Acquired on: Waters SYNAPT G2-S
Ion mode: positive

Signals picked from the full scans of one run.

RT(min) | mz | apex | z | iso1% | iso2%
0.64 | 199.075 | 3.0e3 | - | - | -
0.64 | 192.138 | 2.8e3 | - | - | -
0.66 | 230.118 | 5.7e3 | - | - | -
0.66 | 176.107 | 3.2e3 | 1 | 18 | -
0.66 | 173.133 | 3.0e3 | - | - | -
0.66 | 112.076 | 2.9e3 | - | - | -
0.68 | 271.060 | 1.2e5 | - | - | -
0.68 | 164.071 | 2.5e4 | - | - | -
0.68 | 174.091 | 1.2e4 | 1 | 15 | -
0.68 | 176.070 | 7.3e3 | - | - | -
0.68 | 449.252 | 5.2e3 | - | - | -
0.68 | 193.049 | 5.1e3 | - | - | -
0.68 | 273.075 | 4.9e3 | 1 | 23 | -
0.68 | 160.077 | 4.4e3 | 1 | 13 | -
0.68 | 287.055 | 4.0e3 | 1 | 23 | -
0.68 | 124.076 | 3.9e3 | - | - | -
0.68 | 301.070 | 3.5e3 | - | - | -
0.68 | 165.055 | 3.2e3 | - | - | -
0.68 | 158.060 | 3.0e3 | - | - | -
0.68 | 267.157 | 2.8e3 | - | - | -
0.69 | 122.060 | 1.8e4 | - | - | -
0.69 | 187.123 | 5.5e3 | - | - | -
0.69 | 246.112 | 4.5e3 | - | - | -
0.69 | 214.143 | 3.5e3 | 1 | 17 | -
0.69 | 353.032 | 3.5e3 | - | - | -
0.69 | 196.133 | 3.4e3 | - | - | -
0.71 | 134.060 | 3.7e5 | - | - | -
0.71 | 106.065 | 2.8e4 | - | - | -
0.71 | 110.060 | 8.5e3 | - | - | -
0.71 | 177.102 | 6.5e3 | - | - | -
0.71 | 118.065 | 5.9e3 | - | - | -
0.71 | 116.050 | 4.6e3 | - | - | -
0.71 | 105.034 | 4.5e3 | - | - | -
0.71 | 133.052 | 3.1e3 | - | - | -
0.73 | 162.055 | 4.3e4 | 1 | 9 | -
0.73 | 337.037 | 1.3e4 | - | - | -
0.73 | 140.071 | 5.0e3 | - | - | -
0.73 | 242.012 | 2.9e3 | - | - | -
0.75 | 285.075 | 6.3e4 | 1 | 14 | -
0.75 | 209.128 | 2.2e4 | - | - | -
0.75 | 127.087 | 5.4e3 | - | - | -
0.75 | 149.060 | 4.2e3 | - | - | -
0.75 | 183.149 | 3.6e3 | - | - | -
0.75 | 170.063 | 2.8e3 | - | - | -
0.76 | 122.060 | 1.3e5 | - | - | -
0.76 | 202.017 | 1.0e5 | - | - | -
0.76 | 335.022 | 3.1e4 | - | - | -
0.76 | 301.070 | 1.8e4 | - | - | -
0.76 | 144.102 | 1.1e4 | - | - | -
0.76 | 287.054 | 5.2e3 | - | - | -
0.76 | 190.086 | 5.1e3 | - | - | -
0.76 | 166.086 | 4.9e3 | - | - | -
0.76 | 151.123 | 3.4e3 | - | - | -
0.76 | 152.070 | 3.4e3 | - | - | -
0.76 | 227.139 | 3.0e3 | - | - | -
0.76 | 162.091 | 2.9e3 | - | - | -
0.78 | 344.152 | 5.8e4 | - | - | -
0.78 | 327.201 | 3.9e4 | - | - | -
0.78 | 136.062 | 2.8e4 | - | - | -
0.78 | 168.113 | 1.7e4 | - | - | -
0.78 | 123.055 | 1.6e4 | - | - | -
0.78 | 365.156 | 1.4e4 | - | - | -
0.78 | 283.174 | 1.2e4 | - | - | -
0.78 | 133.086 | 1.2e4 | - | - | -
0.78 | 166.050 | 1.2e4 | - | - | -
0.78 | 281.106 | 1.1e4 | - | - | -
0.78 | 219.138 | 9.3e3 | - | - | -
0.78 | 409.182 | 8.9e3 | - | - | -
0.78 | 349.183 | 8.2e3 | - | - | -
0.78 | 174.091 | 7.4e3 | - | - | -
0.78 | 305.157 | 7.3e3 | - | - | -
0.78 | 237.123 | 6.5e3 | - | - | -
0.78 | 237.148 | 6.3e3 | - | - | -
0.78 | 154.097 | 5.9e3 | - | - | -
0.78 | 151.112 | 5.9e3 | - | - | -
0.78 | 108.044 | 5.9e3 | - | - | -
0.78 | 316.121 | 5.7e3 | - | - | -
0.78 | 304.120 | 5.0e3 | - | - | -
0.78 | 196.169 | 4.3e3 | - | - | -
0.78 | 191.107 | 4.3e3 | - | - | -
0.78 | 268.154 | 4.2e3 | - | - | -
0.78 | 177.127 | 4.2e3 | - | - | -
0.78 | 348.183 | 4.1e3 | - | - | -
0.78 | 235.132 | 4.1e3 | - | - | -
0.78 | 146.060 | 4.0e3 | - | - | -
0.78 | 133.101 | 3.9e3 | - | - | -
0.78 | 235.107 | 3.9e3 | - | - | -
0.78 | 135.080 | 3.9e3 | - | - | -
0.78 | 137.096 | 3.8e3 | - | - | -
0.78 | 179.143 | 3.8e3 | - | - | -
0.78 | 153.055 | 3.6e3 | - | - | -
0.78 | 290.140 | 3.6e3 | - | - | -
0.78 | 189.102 | 3.5e3 | - | - | -
0.78 | 163.112 | 3.5e3 | - | - | -
0.78 | 145.101 | 3.5e3 | - | - | -
0.78 | 137.060 | 3.3e3 | - | - | -
0.78 | 292.121 | 3.3e3 | - | - | -
0.78 | 197.129 | 3.3e3 | - | - | -
0.78 | 178.086 | 3.2e3 | - | - | -
0.78 | 137.107 | 3.1e3 | - | - | -
0.78 | 229.123 | 3.0e3 | - | - | -
0.78 | 317.175 | 2.9e3 | - | - | -
0.78 | 121.065 | 2.9e3 | - | - | -
0.78 | 151.075 | 2.8e3 | - | - | -
0.78 | 242.175 | 2.8e3 | - | - | -
0.78 | 109.101 | 2.8e3 | - | - | -
0.78 | 168.079 | 2.8e3 | - | - | -
0.78 | 251.164 | 2.7e3 | - | - | -
0.80 | 127.039 | 4.1e4 | 1 | 7 | -
0.80 | 234.148 | 2.1e4 | - | - | -
0.80 | 215.085 | 1.6e4 | - | - | -
0.80 | 279.083 | 7.8e3 | - | - | -
0.80 | 356.243 | 5.6e3 | - | - | -
0.80 | 266.138 | 4.9e3 | - | - | -
0.80 | 167.081 | 4.4e3 | - | - | -
0.80 | 342.136 | 4.3e3 | - | - | -
0.80 | 265.155 | 3.9e3 | - | - | -
0.80 | 358.258 | 3.8e3 | - | - | -
0.80 | 313.070 | 3.4e3 | - | - | -
0.80 | 211.108 | 3.2e3 | - | - | -
0.80 | 189.127 | 3.1e3 | - | - | -
0.80 | 149.096 | 3.0e3 | - | - | -
0.80 | 195.101 | 2.8e3 | - | - | -
0.80 | 231.140 | 2.7e3 | - | - | -
0.80 | 357.151 | 2.7e3 | - | - | -
0.80 | 217.122 | 2.7e3 | - | - | -
0.81 | 245.095 | 1.7e4 | - | - | -
0.81 | 411.183 | 1.4e4 | - | - | -
0.81 | 256.154 | 5.0e3 | - | - | -
0.81 | 239.139 | 4.4e3 | - | - | -
0.81 | 394.149 | 4.0e3 | - | - | -
0.81 | 166.123 | 3.3e3 | - | - | -
0.81 | 223.144 | 3.2e3 | - | - | -
0.81 | 244.155 | 3.1e3 | - | - | -
0.81 | 412.142 | 3.0e3 | - | - | -
0.81 | 134.096 | 2.8e3 | - | - | -
0.84 | 310.162 | 3.5e4 | 1 | 13 | -
0.84 | 398.253 | 1.4e4 | - | - | -
0.84 | 270.170 | 1.4e4 | 1 | 17 | -
0.84 | 326.136 | 1.1e4 | 1 | 21 | -
0.84 | 252.159 | 5.7e3 | - | - | -
0.84 | 330.227 | 3.9e3 | - | - | -
0.84 | 288.180 | 3.7e3 | - | - | -
0.84 | 168.066 | 2.9e3 | - | - | -
0.84 | 250.143 | 2.7e3 | - | - | -
0.84 | 325.150 | 2.7e3 | - | - | -
0.86 | 153.066 | 3.1e4 | 1 | 8 | -
0.86 | 188.074 | 2.0e4 | 1 | 9 | 4
0.86 | 154.050 | 1.3e4 | 1 | 9 | -
0.86 | 224.128 | 2.6e3 | - | - | -
0.88 | 136.039 | 6.4e4 | 1 | 7 | -
0.88 | 242.139 | 5.9e3 | 1 | 19 | -
0.88 | 264.121 | 5.0e3 | 1 | 18 | -
0.88 | 281.149 | 3.2e3 | - | - | -
0.95 | 131.049 | 9.8e3 | 1 | 9 | -
0.95 | 103.054 | 7.2e3 | 1 | 8 | -
1.01 | 684.202 | 6.0e3 | 1 | 69 | -
1.01 | 758.220 | 5.5e3 | - | - | -
1.03 | 181.097 | 4.9e3 | - | - | -
1.07 | 610.182 | 3.6e3 | - | - | -
1.08 | 298.096 | 6.4e3 | 1 | 21 | -
1.08 | 136.062 | 5.9e3 | - | - | -
1.08 | 297.144 | 3.1e3 | - | - | -
1.11 | 140.071 | 4.4e3 | 1 | 12 | -
1.13 | 374.253 | 1.1e4 | - | - | -
1.13 | 154.097 | 5.6e3 | - | - | -
1.13 | 154.086 | 4.0e3 | - | - | -
1.13 | 125.071 | 3.9e3 | - | - | -
1.13 | 183.113 | 3.3e3 | - | - | -
1.13 | 324.120 | 2.8e3 | - | - | -
1.15 | 167.093 | 2.6e4 | 1 | 9 | -
1.15 | 292.152 | 6.1e3 | 1 | 20 | -
1.15 | 228.063 | 4.3e3 | 1 | 19 | -
1.15 | 278.136 | 4.3e3 | - | - | -
1.15 | 266.019 | 4.1e3 | - | - | -
1.15 | 308.126 | 3.9e3 | 1 | 18 | -
1.15 | 308.146 | 3.5e3 | - | - | -
1.15 | 175.048 | 2.6e3 | - | - | -
1.18 | 140.082 | 1.4e4 | 1 | 10 | -
1.18 | 281.993 | 5.7e3 | 1 | 14 | 19
1.18 | 175.126 | 3.7e3 | 1 | 15 | -
1.20 | 150.055 | 1.0e4 | - | - | -
1.20 | 194.190 | 4.6e3 | 1 | 20 | -
1.20 | 305.088 | 4.3e3 | - | - | -
1.20 | 329.193 | 2.9e3 | 1 | 18 | -
1.20 | 152.070 | 2.9e3 | - | - | -
1.21 | 319.126 | 6.3e3 | 1 | 18 | -
1.21 | 289.115 | 6.0e3 | 1 | 17 | -
1.21 | 139.098 | 5.2e3 | - | - | -
1.21 | 335.100 | 4.1e3 | - | - | -
1.21 | 122.071 | 3.8e3 | - | - | -
1.21 | 246.133 | 3.1e3 | 1 | 20 | -
1.21 | 343.114 | 2.8e3 | - | - | -
1.23 | 317.038 | 6.3e3 | 1 | 17 | 16
1.23 | 301.065 | 4.5e3 | 1 | 19 | 15
1.25 | 310.163 | 4.9e3 | - | - | -
1.25 | 251.091 | 4.0e3 | - | - | -
1.27 | 293.135 | 2.8e3 | - | - | -
1.32 | 211.119 | 1.0e4 | - | - | -
1.40 | 197.128 | 6.2e3 | 1 | 13 | -
1.41 | 235.119 | 1.5e4 | 1 | 13 | -
1.41 | 161.107 | 1.2e4 | 1 | 12 | -
1.41 | 121.065 | 3.7e3 | - | - | -
1.43 | 321.059 | 6.1e3 | 1 | 15 | -
1.45 | 324.059 | 4.1e3 | 1 | 15 | -
1.45 | 284.110 | 3.3e3 | - | - | -
1.47 | 311.073 | 1.2e4 | 1 | 15 | -
1.47 | 327.047 | 7.4e3 | 1 | 14 | 10
1.47 | 252.120 | 5.8e3 | - | - | -
1.48 | 184.097 | 5.7e3 | - | - | -
1.48 | 255.066 | 4.5e3 | 1 | 19 | -
1.48 | 166.122 | 3.3e3 | - | - | -
1.50 | 372.237 | 3.5e3 | 1 | 23 | -
1.52 | 136.062 | 3.1e4 | 1 | 8 | -
1.52 | 268.103 | 2.1e4 | 1 | 14 | -
1.52 | 130.086 | 3.2e3 | - | - | -
1.52 | 122.024 | 3.2e3 | - | - | -
1.53 | 332.331 | 8.5e4 | 1 | 22 | 3
1.53 | 360.362 | 5.7e4 | 1 | 25 | 3
1.53 | 144.081 | 9.9e3 | 1 | 10 | -
1.53 | 151.061 | 4.8e3 | - | - | -
1.53 | 155.081 | 4.7e3 | - | - | -
1.53 | 316.211 | 4.3e3 | 1 | 23 | -
1.53 | 514.533 | 4.2e3 | 1 | 38 | -
1.53 | 458.471 | 4.1e3 | 1 | 36 | -
1.53 | 127.039 | 3.3e3 | - | - | -
1.57 | 610.182 | 3.8e3 | 1 | 53 | -
1.57 | 210.185 | 3.7e3 | 1 | 15 | -
1.67 | 139.050 | 6.5e4 | 1 | 6 | -
1.70 | 150.055 | 2.7e3 | - | - | -
1.79 | 150.077 | 3.3e3 | 1 | 12 | -
1.82 | 116.107 | 7.4e3 | - | - | -
1.85 | 177.102 | 1.6e4 | 1 | 14 | 2
1.92 | 149.107 | 6.6e4 | 1 | 9 | 1
1.93 | 222.019 | 5.5e3 | 1 | 6 | 13
1.93 | 104.107 | 2.8e3 | 1 | 8 | -
1.95 | 114.066 | 1.1e5 | 1 | 4 | -
1.95 | 184.063 | 8.3e3 | - | - | -
1.95 | 142.086 | 5.7e3 | 1 | 12 | -
1.99 | 130.123 | 1.8e4 | 1 | 7 | -
1.99 | 112.112 | 5.4e3 | 1 | 8 | -
2.00 | 227.125 | 4.5e3 | - | - | -
2.04 | 183.112 | 3.1e3 | - | - | -
2.07 | 121.065 | 3.4e3 | - | - | -
2.07 | 118.123 | 3.1e3 | - | - | -
2.11 | 150.055 | 7.1e3 | 1 | 12 | -
2.11 | 137.046 | 5.4e3 | - | - | -
2.12 | 112.050 | 1.5e4 | 1 | 6 | -
2.12 | 130.065 | 7.3e3 | 1 | 13 | -
2.12 | 258.108 | 6.0e3 | 1 | 15 | -
2.12 | 336.070 | 3.1e3 | - | - | -
2.14 | 118.065 | 5.7e3 | - | - | -
2.14 | 126.066 | 4.9e3 | 1 | 8 | -
2.14 | 300.216 | 3.7e3 | - | - | -
2.14 | 259.078 | 3.5e3 | - | - | -
2.14 | 170.092 | 2.8e3 | - | - | -
2.14 | 238.105 | 2.7e3 | - | - | -
2.16 | 166.072 | 1.0e5 | 1 | 7 | -
2.16 | 366.154 | 1.3e4 | 1 | 23 | 6
2.16 | 275.109 | 7.8e3 | 1 | 13 | -
2.16 | 149.046 | 7.0e3 | - | - | -
2.16 | 180.102 | 4.5e3 | 1 | 13 | -
2.16 | 297.057 | 4.4e3 | - | - | -
2.16 | 227.102 | 4.2e3 | - | - | -
2.16 | 226.082 | 3.1e3 | - | - | -
2.16 | 135.092 | 3.0e3 | - | - | -
2.16 | 124.050 | 2.7e3 | - | - | -
2.16 | 123.044 | 2.6e3 | - | - | -
2.19 | 457.088 | 1.9e4 | 1 | 21 | 11
2.19 | 243.101 | 1.0e4 | 1 | 20 | -
2.19 | 144.044 | 5.7e3 | 1 | 16 | -
2.19 | 383.111 | 5.6e3 | - | - | -
2.20 | 190.050 | 1.5e4 | 1 | 12 | -
2.20 | 441.114 | 1.0e4 | 1 | 22 | 4
2.20 | 269.074 | 3.9e3 | 1 | 29 | -
2.20 | 180.087 | 3.5e3 | - | - | -
2.20 | 146.117 | 2.7e3 | - | - | -
2.22 | 179.118 | 2.9e3 | - | - | -
2.24 | 172.039 | 3.5e3 | - | - | -
2.25 | 436.159 | 8.6e3 | 1 | 23 | -
2.25 | 377.145 | 5.9e3 | - | - | -
2.25 | 162.055 | 2.7e3 | - | - | -
2.27 | 179.081 | 5.3e3 | - | - | -
2.27 | 139.050 | 4.9e3 | - | - | -
2.27 | 271.092 | 3.0e3 | - | - | -
2.29 | 174.149 | 6.0e3 | 1 | 17 | -
2.32 | 273.075 | 2.7e3 | - | - | -
2.32 | 226.038 | 2.7e3 | - | - | -
2.36 | 200.128 | 8.1e3 | 1 | 12 | -
2.37 | 686.200 | 2.9e3 | - | - | -
2.39 | 131.049 | 6.4e3 | 1 | 12 | 7
2.39 | 103.054 | 3.6e3 | 1 | 14 | -
2.41 | 130.122 | 1.0e4 | 1 | 8 | -
2.41 | 112.112 | 6.8e3 | 1 | 8 | -
2.43 | 410.180 | 4.1e3 | 1 | 19 | -
2.45 | 165.102 | 1.8e4 | 1 | 11 | 2
2.47 | 317.095 | 5.3e3 | - | - | -
2.49 | 475.138 | 3.1e3 | 1 | 22 | -
2.61 | 684.201 | 5.4e3 | 1 | 67 | -
2.61 | 758.220 | 5.0e3 | 1 | 69 | 59
2.63 | 832.239 | 3.5e3 | 1 | 81 | -
2.69 | 650.207 | 2.8e3 | 1 | 26 | -
2.72 | 159.051 | 7.0e3 | 1 | 9 | -
2.72 | 334.121 | 6.0e3 | 1 | 12 | -
2.72 | 176.078 | 4.1e3 | 1 | 11 | -
2.72 | 492.165 | 3.3e3 | 1 | 16 | -
2.76 | 297.144 | 3.7e3 | 1 | 18 | -
2.76 | 279.134 | 3.1e3 | - | - | -
2.79 | 180.065 | 4.6e3 | 1 | 9 | 7
2.79 | 271.060 | 2.8e3 | 1 | 18 | -
2.81 | 105.033 | 1.1e4 | 1 | 11 | -
2.81 | 118.065 | 9.4e3 | 1 | 11 | -
2.81 | 447.091 | 3.6e3 | - | - | -
2.83 | 170.081 | 4.8e3 | - | - | -
2.83 | 126.066 | 2.7e3 | - | - | -
2.84 | 270.170 | 3.1e3 | 1 | 16 | -
2.84 | 252.159 | 2.9e3 | 1 | 12 | -
2.86 | 150.091 | 7.5e3 | 1 | 10 | -
2.95 | 130.065 | 8.8e3 | 1 | 11 | -
2.99 | 138.055 | 2.0e4 | 1 | 8 | -
2.99 | 160.133 | 8.6e3 | - | - | -
3.01 | 444.055 | 4.2e3 | - | - | -
3.01 | 340.047 | 3.1e3 | - | - | -
3.08 | 499.056 | 3.5e3 | 1 | 23 | 75
3.08 | 448.050 | 3.0e3 | 1 | 17 | 40
3.09 | 446.053 | 5.1e3 | - | - | -
3.09 | 124.076 | 3.7e3 | 1 | 12 | -
3.11 | 338.050 | 3.9e3 | - | - | -
3.20 | 316.211 | 3.4e3 | - | - | -
3.21 | 245.113 | 3.6e3 | 1 | 18 | -
3.26 | 116.107 | 2.0e4 | 1 | 7 | -
3.26 | 297.144 | 4.8e3 | 1 | 16 | -
3.31 | 366.154 | 1.7e4 | 1 | 18 | 4
3.33 | 137.046 | 3.9e3 | - | - | -
3.35 | 310.165 | 2.8e3 | 1 | 32 | -
3.36 | 319.127 | 1.1e4 | 1 | 18 | -
3.36 | 263.139 | 9.8e3 | 1 | 18 | -
3.36 | 279.134 | 6.6e3 | 1 | 18 | -
3.36 | 237.123 | 3.9e3 | 1 | 18 | -
3.36 | 251.139 | 3.7e3 | - | - | -
3.38 | 335.100 | 6.8e3 | 1 | 17 | -
3.38 | 175.123 | 5.1e3 | 1 | 16 | -
3.38 | 116.071 | 4.6e3 | 1 | 10 | -
3.38 | 146.118 | 3.6e3 | 1 | 18 | 50
3.40 | 280.165 | 7.8e3 | 1 | 19 | -
3.40 | 232.154 | 3.6e3 | - | - | -
3.41 | 374.253 | 7.6e3 | 1 | 23 | 3
3.41 | 301.212 | 5.4e3 | 1 | 19 | -
3.53 | 436.159 | 8.4e3 | 1 | 25 | -
3.53 | 457.088 | 3.9e3 | 1 | 28 | 17
3.55 | 243.101 | 1.1e4 | 1 | 17 | -
3.55 | 383.112 | 5.8e3 | 1 | 21 | -
3.55 | 514.534 | 3.1e3 | - | - | -
3.55 | 519.112 | 2.8e3 | 1 | 22 | -
3.58 | 165.102 | 1.1e4 | 1 | 14 | -
3.61 | 304.300 | 5.2e3 | - | - | -
3.67 | 196.073 | 6.8e3 | 1 | 13 | 12
3.68 | 158.118 | 5.6e5 | 1 | 7 | 1
3.68 | 180.100 | 8.2e3 | 1 | 12 | -
3.68 | 315.228 | 5.6e3 | 1 | 18 | -
3.68 | 447.091 | 5.0e3 | 1 | 25 | -
3.68 | 271.060 | 3.9e3 | - | - | -
3.72 | 110.060 | 5.4e3 | 1 | 10 | -
3.77 | 144.081 | 2.7e3 | 1 | 14 | -
3.80 | 282.119 | 1.1e4 | 1 | 15 | 3
3.83 | 150.078 | 1.1e4 | 1 | 8 | -
3.83 | 132.102 | 5.6e3 | 1 | 17 | -
3.85 | 257.080 | 3.8e3 | 1 | 23 | -
3.87 | 120.081 | 4.4e3 | 1 | 13 | -
3.92 | 206.044 | 1.3e4 | 1 | 12 | 2
3.95 | 301.212 | 9.8e3 | 1 | 18 | 4
4.00 | 182.058 | 1.4e4 | 1 | 8 | 11
4.02 | 166.084 | 1.1e4 | 1 | 8 | -
4.04 | 287.196 | 2.4e4 | 1 | 17 | 2
4.04 | 285.076 | 5.4e3 | 1 | 21 | -
4.04 | 461.107 | 4.1e3 | 1 | 26 | -
4.07 | 431.096 | 2.5e4 | 1 | 20 | 4
4.07 | 255.065 | 1.9e4 | 1 | 15 | -
4.08 | 118.086 | 3.1e4 | 1 | 6 | 1
4.10 | 202.118 | 4.1e3 | 1 | 14 | -
4.12 | 144.102 | 1.1e6 | 1 | 6 | -
4.24 | 220.118 | 8.1e3 | 1 | 14 | 3
4.24 | 148.133 | 6.6e3 | 1 | 11 | -
4.24 | 330.059 | 5.0e3 | 1 | 13 | -
4.24 | 181.061 | 4.0e3 | 1 | 10 | -
4.24 | 202.107 | 3.5e3 | - | - | -
4.24 | 240.109 | 2.7e3 | 1 | 17 | -
4.27 | 126.091 | 4.9e3 | 1 | 12 | -
4.29 | 104.107 | 1.5e4 | 1 | 7 | -
4.33 | 126.022 | 5.0e4 | 1 | 3 | 5
4.33 | 501.064 | 2.8e4 | 1 | 12 | 19
4.33 | 376.051 | 2.4e4 | 1 | 10 | 11
4.33 | 251.036 | 2.2e4 | 1 | 4 | 7
4.33 | 626.079 | 2.2e4 | 1 | 20 | 22
4.33 | 751.093 | 2.0e4 | 1 | 33 | 26
4.33 | 688.586 | 4.9e3 | 1 | 67 | 9
4.33 | 814.599 | 3.9e3 | 1 | 34 | -
4.35 | 195.113 | 2.8e4 | 1 | 10 | -
4.35 | 340.102 | 7.2e3 | 1 | 18 | -
4.35 | 108.011 | 7.0e3 | 1 | 4 | 7
